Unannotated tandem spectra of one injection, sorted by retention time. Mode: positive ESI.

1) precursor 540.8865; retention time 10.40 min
129.9908 17
135.0019 27
158.9659 35
171.0584 11
176.9833 13
200.9511 100
201.9585 15
227.9559 13
265.1726 16
270.9829 11
294.8575 15
331.2077 11
361.1451 12
521.2824 11
538.2991 12
538.5846 14
539.2369 14
539.3386 10

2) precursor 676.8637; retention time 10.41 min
123.1183 20
129.9886 18
158.9654 17
200.9520 100
226.9522 43
252.8837 18
279.1212 17
294.9395 27
309.1574 18
314.1815 23
336.9265 55
337.9347 18
363.8505 22
404.9095 30
406.9825 16
624.8131 17
642.9305 22
674.9282 18

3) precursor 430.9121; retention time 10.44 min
90.9757 33
132.9964 15
145.0572 16
158.9650 100
184.8801 17
184.9748 14
217.0327 13
226.9506 27
227.9440 12
229.0089 16
245.2239 12
311.2971 16
315.1702 19
318.1875 11
393.2770 17
393.3099 14
429.2483 11
429.3061 13

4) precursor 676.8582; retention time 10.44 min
90.9790 15
91.9821 11
129.9886 17
158.9609 10
175.1352 9
200.9536 100
226.9501 27
265.9630 11
268.9323 10
268.9569 8
270.9866 15
273.1391 8
336.9260 20
337.0647 8
492.2593 9
507.2697 9
582.9039 9
674.4064 8

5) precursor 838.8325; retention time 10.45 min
134.1026 16
158.9621 15
216.9330 15
226.9547 100
294.9363 26
296.8708 13
328.9734 16
362.9243 64
430.9154 49
431.9146 19
450.9059 17
472.9072 13
498.8914 23
564.8311 14
626.8696 16
633.3188 17
726.7996 14
821.8107 13

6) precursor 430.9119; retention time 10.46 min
158.9634 100
159.9718 10
176.9755 6
201.0149 6
226.9515 14
227.9527 10
246.8812 10
253.0133 9
261.1434 6
311.3014 9
362.2462 8
373.1909 10
388.3235 10
390.0941 7
413.2654 8
429.2602 12
429.2891 7
429.3262 13

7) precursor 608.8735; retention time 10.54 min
107.9680 9
134.9964 11
150.1243 13
181.9530 9
189.0133 11
200.9514 100
226.9573 15
233.9076 13
237.1021 12
265.9640 9
267.0524 10
268.9387 21
300.1162 9
336.9283 10
432.2138 11
451.2228 10
492.4490 9
606.8910 10

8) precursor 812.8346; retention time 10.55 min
135.1023 18
150.1291 54
158.9641 19
184.0732 38
200.9530 56
226.9510 45
270.9807 30
336.9261 100
379.9340 22
404.9159 62
406.9505 18
430.9166 18
452.1576 26
472.8975 30
498.9002 19
608.8683 20
618.5660 19
683.8556 18

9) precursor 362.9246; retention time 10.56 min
90.9751 49
115.0748 28
150.1269 25
158.9602 100
162.1279 24
170.9724 25
204.1733 24
226.9528 26
230.0542 21
242.0520 23
249.1818 18
293.2091 12
301.1477 15
320.2993 11
322.1220 23
344.2342 31
347.1610 22
361.2357 16

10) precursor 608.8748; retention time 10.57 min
129.9875 10
135.0040 9
158.9595 15
200.9516 100
206.8923 9
226.9511 15
237.1387 9
252.8769 9
267.9571 9
268.9418 16
282.2853 9
318.1056 10
379.8794 9
388.8492 10
476.4176 9
493.2660 9
541.4571 10
606.4150 13

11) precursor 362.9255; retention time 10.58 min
90.9751 11
123.1161 8
158.9637 100
158.9960 10
170.1149 8
226.9520 23
230.0682 10
232.0542 10
249.1097 8
269.2979 7
273.1061 9
294.9260 11
333.2464 7
343.1903 8
360.3438 9
361.1339 7
361.1679 9
361.3608 7

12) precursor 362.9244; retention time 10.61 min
90.9773 39
104.9699 30
123.0763 32
136.1127 36
149.0923 34
150.1269 29
158.9655 100
179.1451 66
185.2075 34
193.0206 27
226.9481 36
230.0519 26
232.0579 34
240.0578 41
275.1257 32
277.0470 33
331.2728 27
360.3663 42

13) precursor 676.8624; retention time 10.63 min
132.9645 12
150.1320 10
200.9512 100
226.9535 13
265.9642 11
268.9431 15
279.2047 11
310.1558 12
319.8868 12
325.2339 13
336.9293 47
378.9341 16
394.8852 13
403.0899 11
415.8716 12
431.9493 14
541.4764 11
658.5724 11

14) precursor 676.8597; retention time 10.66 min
158.9646 16
173.0766 14
200.9542 46
226.9477 14
270.9776 14
294.9324 15
307.1840 15
336.9302 100
337.9295 16
362.9254 17
391.2870 14
404.9156 69
440.8547 13
472.9034 47
476.1494 13
476.9487 16
542.9087 13
563.9996 16

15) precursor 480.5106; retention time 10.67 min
156.0414 11
158.9611 11
164.1541 9
213.0291 10
218.9222 7
238.2069 9
238.2622 10
240.0565 10
242.2910 10
249.1069 11
249.1635 9
256.2606 11
319.2146 9
345.2326 9
360.9755 8
375.2206 11
421.2503 8
480.5134 100

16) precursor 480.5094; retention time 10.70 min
102.0927 9
107.9657 9
122.0586 14
149.9541 11
230.0644 8
235.1178 9
239.1232 9
256.3008 12
274.1797 8
285.2932 7
296.1546 8
343.1502 9
344.1500 8
347.1914 8
351.1743 11
464.5265 10
478.2777 9
480.5141 100

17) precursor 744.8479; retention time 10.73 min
148.9299 16
174.9537 15
184.0749 16
200.9518 96
201.9526 23
226.9511 23
271.0025 18
336.9227 100
349.2787 15
362.9202 16
370.8734 14
381.2897 14
404.9148 32
447.9112 15
474.8389 15
543.8970 15
606.2646 19
650.8837 17

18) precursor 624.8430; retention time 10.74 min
129.9865 21
158.9631 54
200.9530 63
201.9617 18
216.9238 21
217.9426 19
223.0938 20
226.9522 100
285.9525 20
302.9331 18
311.3138 36
336.9337 18
336.9666 20
393.3000 18
558.4873 86
559.4753 32
574.0830 19
623.2930 19

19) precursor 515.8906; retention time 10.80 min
136.1128 19
150.1295 15
158.9682 19
187.0349 18
217.1413 16
226.9520 100
241.9626 19
242.9201 15
243.9434 51
244.9340 16
244.9809 15
294.9372 17
314.9124 17
315.8879 24
347.1800 14
381.2975 16
476.3574 15
491.8003 15

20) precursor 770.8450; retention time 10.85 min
151.1236 15
200.9519 14
226.9527 100
227.9549 15
281.1266 13
294.9347 35
311.9387 18
336.9186 16
362.9263 54
382.3002 14
430.8249 14
430.9096 45
490.8827 15
496.8532 15
496.9153 22
515.9213 13
768.5940 15
768.7209 14

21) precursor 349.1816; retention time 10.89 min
179.1455 20
187.9862 12
213.0059 11
232.0611 9
289.1720 16
289.2532 12
331.2047 5
349.1841 100

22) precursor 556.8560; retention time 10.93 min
107.0889 26
129.9858 31
131.8697 34
135.0028 23
158.9632 100
200.9558 38
216.9241 73
218.9209 26
226.9539 74
230.9315 30
260.0805 25
269.9419 34
287.0099 23
308.0216 26
353.9019 25
355.0859 27
466.2307 22
526.3388 29

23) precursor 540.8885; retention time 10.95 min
129.9884 13
132.9847 12
134.0125 11
135.0020 14
158.9652 12
195.0970 10
200.9534 100
201.9640 14
207.0927 11
226.9511 24
265.9624 10
270.9854 10
291.1136 11
351.2032 12
403.1890 10
475.3842 10
483.3229 10
539.3612 11

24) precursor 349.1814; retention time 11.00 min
111.0649 12
129.9864 13
164.1464 11
170.0865 12
289.2158 9
334.1737 10
349.1819 100

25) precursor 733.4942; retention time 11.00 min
150.1286 27
158.9635 21
191.0683 22
226.9520 100
268.9424 17
294.9385 28
320.8736 18
336.9266 18
345.2059 86
346.2068 47
347.2077 17
355.2260 55
362.9278 26
371.2144 23
389.2424 20
401.2646 59
402.2600 22
663.4588 27

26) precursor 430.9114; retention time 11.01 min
90.9778 9
98.9303 8
150.1320 9
158.9642 100
159.9738 7
160.0720 6
161.2045 5
182.9693 7
226.9491 53
255.1232 8
290.1404 6
311.1204 8
311.2959 6
319.1895 9
369.2460 8
385.1970 9
389.3091 6
429.1991 6

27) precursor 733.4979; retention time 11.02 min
129.9864 19
158.9639 22
189.0846 18
190.9253 16
200.9511 33
217.1266 17
226.9515 100
258.0496 20
326.8965 26
345.2058 97
346.2029 28
353.9093 19
355.2256 30
362.9327 25
371.2172 32
411.3022 21
422.8855 17
733.5073 32

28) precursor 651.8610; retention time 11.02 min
158.9630 33
175.9487 20
226.9523 100
242.9314 28
243.9413 17
252.2735 16
294.9324 14
310.9244 21
311.9348 18
362.9252 16
378.9081 16
379.9110 13
394.8931 12
577.8270 13
622.6119 11
649.3710 12
649.4432 14
649.6246 12

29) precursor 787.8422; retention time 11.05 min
158.9684 21
184.0718 21
200.9487 25
226.9537 100
267.2312 21
294.9399 36
310.9320 31
311.9300 20
367.0691 20
378.9140 36
379.9119 19
426.2617 18
430.9197 43
446.8960 19
447.9046 40
516.7758 19
743.8414 20
784.5433 20

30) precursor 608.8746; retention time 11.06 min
129.9909 8
158.9629 15
200.9518 100
202.9525 7
209.1514 8
216.9194 12
217.0913 8
226.9543 13
269.0139 9
271.9825 8
291.1649 8
309.2031 8
336.9149 7
337.9202 9
342.8734 7
363.2625 8
388.9830 9
606.3813 9

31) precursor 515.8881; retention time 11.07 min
65.0600 18
106.9550 15
107.9682 29
135.0085 18
158.9642 100
174.9719 16
175.9621 16
186.9968 21
212.9185 15
226.9526 46
243.9384 15
243.9633 15
296.9939 15
363.7934 16
469.3510 20
485.3120 17
513.3073 15
513.4271 15

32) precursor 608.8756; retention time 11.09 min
135.0039 9
158.9653 9
179.0998 9
200.9518 100
222.1193 11
226.9516 23
265.9605 8
274.9342 13
296.3320 8
297.9925 7
299.0584 9
324.1324 11
336.9259 13
353.1566 7
378.9025 8
404.9212 10
405.2501 8
437.3049 11

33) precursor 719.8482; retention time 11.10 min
135.0027 19
150.1244 17
226.9514 100
227.9587 19
243.9433 30
244.9463 29
294.9403 18
311.9381 19
338.8790 18
354.9278 18
383.2108 20
426.8597 17
446.8156 18
446.8576 19
446.9026 22
464.8772 17
516.9609 19
716.6459 20

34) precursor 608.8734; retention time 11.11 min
125.1291 15
128.9513 11
174.9532 13
189.1198 12
197.9874 13
200.9513 100
201.1474 12
201.9894 16
245.1113 10
252.8771 11
265.9599 10
268.9365 16
269.1179 12
270.9793 22
277.1892 11
336.9202 10
386.2671 10
530.8719 10

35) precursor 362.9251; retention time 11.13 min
90.9732 74
157.1069 38
158.9622 100
161.0198 41
193.0012 37
217.1028 44
226.9471 53
227.0162 51
230.0549 85
232.0635 45
242.0582 30
249.1064 40
266.0222 40
277.1728 30
279.1975 45
303.1887 35
316.1422 42
360.1962 41

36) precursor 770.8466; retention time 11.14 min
137.0569 16
158.9621 14
183.1010 11
184.0744 15
200.9443 11
216.9269 11
226.9510 100
267.0847 11
294.9381 40
295.9519 14
306.8835 10
362.9264 32
401.0939 11
429.0376 14
430.0151 11
430.9150 23
469.9155 11
498.8988 21

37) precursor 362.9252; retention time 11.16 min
90.9797 24
121.0688 18
123.0804 23
124.0807 18
148.1123 29
158.9631 100
159.1190 24
179.1397 24
206.0917 30
219.1487 22
226.8455 31
226.9561 22
230.0658 30
247.1973 20
257.1742 23
270.0658 23
308.2274 21
361.1489 22

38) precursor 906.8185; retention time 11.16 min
158.9684 18
190.9306 17
226.9542 43
242.9323 17
265.9607 16
294.9356 41
294.9840 18
362.9276 89
430.9157 100
432.9237 24
436.9183 17
457.1733 17
498.9036 81
566.8876 45
567.8753 16
792.7252 16
902.7310 19
903.7363 17

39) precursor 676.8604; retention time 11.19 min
129.9901 11
181.1003 7
200.9516 100
226.9521 27
233.9075 7
243.9383 7
245.1053 7
265.9555 10
268.9373 11
268.9596 7
270.9773 8
287.1545 7
327.9236 7
336.9299 23
379.9067 7
389.2536 7
404.9134 12
514.8953 7

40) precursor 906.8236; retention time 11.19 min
158.9635 23
216.9211 14
226.9515 54
242.9229 15
257.9566 13
294.9400 12
295.9417 14
352.9174 15
362.9271 100
430.9136 25
431.9240 21
432.1681 13
464.8946 12
498.9015 44
566.8920 23
678.8630 13
770.8815 13
828.8137 13

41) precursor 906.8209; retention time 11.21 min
158.9674 17
200.9677 15
226.9519 95
251.1271 13
268.9582 15
294.9400 34
362.9265 51
400.9546 13
430.9124 100
431.9219 41
439.8808 12
455.1499 15
498.9016 45
546.5445 15
634.8633 16
663.8373 13
902.7277 18
903.7168 15

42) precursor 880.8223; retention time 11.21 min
189.0515 22
195.0999 19
200.9513 36
226.9499 100
227.9558 20
265.9617 18
336.9285 27
353.1866 23
362.9225 26
378.8020 18
404.9112 48
430.9132 60
447.9017 22
472.9043 28
498.9011 28
608.8693 20
712.1620 22
721.8553 22

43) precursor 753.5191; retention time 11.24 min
158.9649 16
189.1418 17
200.9472 15
216.9197 20
221.1138 25
226.9531 27
242.9248 17
245.1154 100
246.1176 17
336.9281 21
349.1964 69
396.8843 17
403.2813 64
404.2821 24
469.9156 15
481.1905 18
528.7698 18
555.4059 17

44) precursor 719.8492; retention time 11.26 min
107.9658 30
158.9602 19
161.0148 19
175.0244 18
197.9745 20
200.9510 47
226.9505 100
243.9466 42
244.9712 19
245.9378 17
273.1519 17
294.9386 34
310.9248 25
311.9301 26
362.9260 24
378.9131 39
379.9188 44
446.8982 17

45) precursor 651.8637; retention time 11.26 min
158.9608 26
176.9940 18
200.9522 19
226.9496 100
242.9227 13
242.9818 14
243.9409 19
244.8466 14
244.9681 13
294.9440 26
310.8356 13
312.9972 14
313.0641 15
345.2687 14
383.1757 13
533.0847 14
550.4081 14
649.4510 15

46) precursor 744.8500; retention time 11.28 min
158.9608 17
182.8965 17
200.9505 100
226.9503 73
243.9461 26
265.9613 22
268.9441 21
270.9839 19
307.2324 17
319.3137 20
336.9263 88
338.9855 17
363.0234 21
378.9067 17
388.8495 21
401.9340 19
404.9122 19
474.9422 18

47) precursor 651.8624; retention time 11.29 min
132.9848 16
158.9645 44
174.9587 16
197.9790 19
200.9497 28
226.9499 100
227.9469 31
241.0037 16
243.9415 47
285.1079 21
294.9341 29
310.9281 24
353.0372 17
378.9106 28
379.9301 31
502.3466 17
649.4414 17
649.5378 17

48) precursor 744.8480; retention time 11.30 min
135.0053 16
158.9610 37
200.9533 75
216.9186 17
270.9753 19
275.2088 15
294.9468 21
336.9244 100
362.9346 16
378.9111 26
405.9188 14
430.9079 16
448.8465 17
470.7969 14
479.8520 14
582.8665 14
694.8185 14
741.6559 15

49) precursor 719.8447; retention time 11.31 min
135.0007 18
158.9749 19
200.9490 28
226.9512 100
243.9410 39
244.9780 22
268.9619 22
294.9375 22
310.9310 32
311.9412 20
355.2140 20
362.9268 17
378.9205 33
379.9112 21
393.2814 17
400.8516 17
470.9481 18
693.5549 17

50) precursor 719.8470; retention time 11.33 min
158.9612 35
175.9528 20
200.9508 21
226.9500 100
243.9488 65
270.9894 19
294.9450 22
311.9275 33
321.2411 18
336.9240 30
353.2043 20
355.2310 23
362.9278 22
378.9134 28
393.3211 21
464.8847 24
512.9700 20
717.5098 31

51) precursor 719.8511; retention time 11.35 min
120.9856 18
158.9627 33
159.9611 19
174.9482 16
200.9558 23
226.9496 100
242.9327 18
244.9683 17
310.9278 23
311.9357 20
362.9241 20
378.9046 18
380.9542 28
393.2992 19
401.1541 19
420.8822 35
447.8917 23
462.8931 17

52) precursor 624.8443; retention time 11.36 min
150.1221 16
158.9632 26
200.9527 44
216.9222 46
217.9395 16
226.9520 100
251.1178 18
284.9035 19
285.9072 16
287.9646 18
320.8519 15
329.2369 14
353.2097 16
354.2049 14
420.8863 15
442.3262 17
453.2162 14
622.4263 17

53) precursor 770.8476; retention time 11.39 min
90.9733 11
158.9625 24
184.0828 9
226.9513 100
227.9571 18
262.0612 11
286.9121 9
294.9430 31
336.9275 26
337.1891 11
352.9001 18
362.9232 36
363.9457 10
364.9373 10
416.8664 10
430.9129 23
432.9052 9
767.1328 10

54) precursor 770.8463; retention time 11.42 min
120.1117 15
158.9687 14
184.0695 11
226.9509 100
228.9579 16
268.9651 11
294.9392 66
343.1132 11
352.9105 12
362.9239 52
364.9260 11
415.2672 11
430.9086 35
436.8896 14
439.1555 11
634.8660 11
636.8701 11
723.8416 11

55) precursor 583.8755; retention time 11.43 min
106.9490 20
158.9659 35
200.9532 11
215.1284 12
223.1026 14
226.9525 100
230.9315 15
241.0040 19
243.9426 14
244.9748 14
245.9819 11
294.9331 12
315.3577 15
352.8993 15
380.8232 12
449.1669 12
542.3337 11
581.2622 15

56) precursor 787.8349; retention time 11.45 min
158.9677 34
200.9530 25
226.9478 100
258.9169 16
294.9422 36
310.9265 21
311.9310 15
362.9312 29
379.9172 15
386.8631 17
447.8979 24
498.8966 23
505.8551 20
515.8859 16
555.4448 17
604.5018 20
671.7587 19
727.6271 17

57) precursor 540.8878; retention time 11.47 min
129.9854 16
135.0053 15
135.0423 10
158.9610 8
195.0613 11
200.9517 100
201.9559 15
226.9523 15
265.1049 8
270.9719 12
270.9822 9
280.1366 9
337.1490 10
338.9639 9
359.1552 8
458.8732 9
472.2748 8
497.3061 7

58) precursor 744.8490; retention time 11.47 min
135.0007 17
158.9606 16
200.9536 100
200.9757 17
201.9616 14
226.9522 37
261.1150 15
268.9405 37
270.9819 24
333.9519 18
336.9283 68
404.9169 23
430.9036 16
515.8854 15
566.8908 17
584.9096 14
609.8613 14
725.7542 16

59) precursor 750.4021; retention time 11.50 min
179.0704 6
200.9517 9
216.9233 10
226.9500 9
265.9509 6
284.9157 6
352.8952 8
362.9333 8
410.8373 5
412.8792 6
467.2443 6
542.8376 6
548.8354 6
703.8952 6
709.3820 100
710.3806 69
711.3790 48
712.3770 27

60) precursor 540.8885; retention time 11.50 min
129.9839 18
135.0038 22
158.9635 15
197.9706 22
200.9520 100
201.9516 21
202.9890 15
226.9540 32
259.1051 15
276.1960 14
317.2079 16
345.0984 17
409.0764 23
457.1940 16
471.2535 14
538.2661 14
539.2731 17
539.3333 17

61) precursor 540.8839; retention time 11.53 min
129.9839 8
135.0026 8
150.1293 8
158.9607 19
159.9660 9
172.0723 10
200.9518 100
226.9534 10
267.1010 11
270.9756 10
303.1506 10
335.1853 9
338.9523 9
405.2938 9
451.1717 8
497.2919 8
537.3988 9
539.3752 9

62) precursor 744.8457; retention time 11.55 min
135.0099 17
226.9490 36
268.9578 19
294.9384 20
336.9267 50
378.9691 18
379.9150 19
382.2927 19
400.9111 22
404.9114 100
416.8666 21
430.9190 34
469.9276 17
472.9047 62
474.9274 21
540.8967 45
676.9262 20
709.3777 17

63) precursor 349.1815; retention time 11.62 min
123.0852 34
135.1163 17
145.9646 17
150.1368 11
173.1288 15
179.1533 14
215.0261 9
216.0754 14
225.0060 11
239.1260 13
257.2669 15
261.1309 21
349.1830 100

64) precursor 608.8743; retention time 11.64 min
90.9770 8
158.9572 10
159.9837 8
198.9550 9
200.9510 100
201.9515 8
203.0659 9
226.9528 11
233.9137 11
243.9477 12
265.9575 20
270.9749 13
323.0373 9
350.2756 8
351.2111 8
353.2130 10
355.0651 10
373.1529 8

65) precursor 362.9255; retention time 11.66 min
90.9762 16
158.9636 100
162.1406 15
164.9401 15
180.1669 13
212.0423 13
226.9544 28
230.0599 12
231.0574 21
240.0500 15
242.0459 12
254.0814 17
257.1965 13
271.0872 13
286.1102 13
334.1625 15
344.2381 15
361.1603 18

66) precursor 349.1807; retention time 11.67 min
107.0806 17
123.0785 14
125.0892 21
150.1343 13
151.1113 8
163.0567 11
213.0084 9
216.0369 13
232.0516 14
247.8016 13
251.1997 11
289.1241 14
346.8795 11
347.1576 14
347.1909 8
349.1827 100

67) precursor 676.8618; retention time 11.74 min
123.0390 17
191.0739 13
200.9521 100
228.9639 14
268.9609 14
294.9297 13
336.9296 87
395.0475 18
402.2195 15
404.9118 83
406.9550 14
446.9007 16
472.9008 65
473.8982 14
511.2088 17
522.1787 13
544.9183 18
545.1832 17

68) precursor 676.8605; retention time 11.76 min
132.9871 8
135.0029 12
158.9684 8
200.9508 100
201.9557 7
226.9524 23
243.9384 12
268.3059 8
268.9471 7
270.9692 12
310.8815 8
315.0075 8
336.9266 16
338.1396 9
378.3258 8
472.9059 8
474.2962 11
606.8027 7

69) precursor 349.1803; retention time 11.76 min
137.0943 9
161.0578 14
179.0653 6
185.1345 7
216.0486 9
218.0365 13
223.1554 7
230.0580 8
231.0673 4
235.0931 4
347.1761 9
347.2428 10
349.1833 100

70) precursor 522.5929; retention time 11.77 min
184.9883 7
219.0485 7
233.0771 10
245.0711 9
293.1786 7
347.2132 7
349.2780 15
351.1700 7
385.1797 12
419.2384 8
421.3355 8
434.2393 7
434.8948 11
437.2137 8
481.7103 8
519.4847 7
520.5784 7
522.5963 100

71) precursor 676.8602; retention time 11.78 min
135.0027 16
153.0575 15
200.9517 100
201.9501 18
226.9519 15
264.2693 15
268.9714 14
270.9727 27
336.9267 42
362.2201 13
362.9264 19
383.8933 14
404.9698 14
405.9395 14
408.8920 16
410.8703 16
413.1728 13
615.3678 16

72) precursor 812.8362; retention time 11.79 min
150.1279 100
200.9464 15
265.9705 16
270.9857 12
294.9362 19
336.9280 26
404.9251 39
411.0599 13
462.2383 16
472.8994 40
473.8370 13
505.1295 12
514.8776 16
540.8866 29
542.4398 15
606.4646 12
608.8657 21
676.8754 16

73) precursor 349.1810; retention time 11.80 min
134.0933 12
179.1411 10
193.0869 3
216.0399 5
221.1063 15
231.0674 13
261.1469 7
268.9713 5
291.1207 13
291.1546 4
349.1828 100

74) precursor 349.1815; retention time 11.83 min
135.1021 6
147.0025 8
164.1460 7
179.1477 10
209.0849 8
213.0023 8
217.0910 9
218.0391 9
247.1751 8
256.2268 5
305.1774 7
347.1608 6
349.1809 100

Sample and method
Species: Acropora yongei
Mass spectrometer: maXis
Material: coral tissue extract
Extract: 70% methanol
Method: C18 UPLC, positive ESI, maXis Q-TOF
Data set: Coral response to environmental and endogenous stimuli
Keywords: coral, bleaching, growth, ontogeny
